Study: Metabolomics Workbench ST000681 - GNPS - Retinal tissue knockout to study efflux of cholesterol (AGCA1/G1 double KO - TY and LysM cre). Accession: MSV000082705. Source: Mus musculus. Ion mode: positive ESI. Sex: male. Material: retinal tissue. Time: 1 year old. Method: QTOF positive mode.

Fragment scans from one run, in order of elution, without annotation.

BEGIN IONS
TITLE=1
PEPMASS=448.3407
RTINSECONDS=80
159.021 16
215.083 9
332.332 10
371.199 100
375.114 6
431.174 40
448.342 27
END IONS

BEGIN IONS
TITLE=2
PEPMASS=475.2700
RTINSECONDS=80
59.063 16
223.050 8
319.050 7
332.331 9
371.200 100
375.115 19
405.168 26
431.175 80
448.339 55
465.222 65
END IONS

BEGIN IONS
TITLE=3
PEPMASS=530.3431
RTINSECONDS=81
327.201 44
371.197 37
389.266 34
431.176 39
465.223 26
475.293 20
481.367 25
489.232 26
498.397 100
530.344 22
END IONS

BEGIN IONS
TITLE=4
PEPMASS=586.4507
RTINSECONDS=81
184.072 19
327.200 26
371.203 25
389.267 26
465.227 20
489.223 20
498.400 71
530.285 25
530.333 38
586.455 100
END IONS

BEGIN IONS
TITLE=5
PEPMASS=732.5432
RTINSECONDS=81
133.086 6
177.112 4
184.073 23
451.166 2
498.398 3
547.335 13
586.347 3
586.453 8
610.351 44
732.547 100
END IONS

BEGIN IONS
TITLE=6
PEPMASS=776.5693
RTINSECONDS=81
133.086 6
177.113 5
184.074 3
547.328 20
591.359 8
610.346 26
732.547 100
776.572 86
END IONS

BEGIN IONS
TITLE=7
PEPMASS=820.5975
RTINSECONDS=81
133.086 5
177.111 4
547.333 10
591.358 13
610.348 18
635.383 5
732.548 72
776.572 100
820.596 80
END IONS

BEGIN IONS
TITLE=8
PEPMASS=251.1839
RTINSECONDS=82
53.041 4
57.038 19
57.075 8
59.052 90
59.064 14
121.033 47
149.027 100
149.060 50
251.184 39
END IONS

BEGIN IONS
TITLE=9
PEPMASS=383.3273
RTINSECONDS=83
59.063 11
119.088 11
133.066 15
301.144 40
309.204 23
327.076 11
358.367 100
369.120 9
369.209 45
383.330 82
END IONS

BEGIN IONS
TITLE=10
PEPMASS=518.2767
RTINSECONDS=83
88.113 8
159.065 8
184.074 93
358.365 3
381.300 7
383.331 10
400.342 85
478.331 6
496.340 100
518.275 6
END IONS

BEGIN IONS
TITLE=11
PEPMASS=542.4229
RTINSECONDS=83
133.086 10
159.065 10
184.073 51
381.300 14
400.343 85
459.247 10
496.341 100
518.321 36
525.402 9
542.425 56
END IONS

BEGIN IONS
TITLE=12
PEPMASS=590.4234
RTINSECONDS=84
133.087 9
184.073 13
291.232 14
400.344 15
496.339 22
529.374 29
542.425 14
546.399 81
573.401 23
590.422 100
END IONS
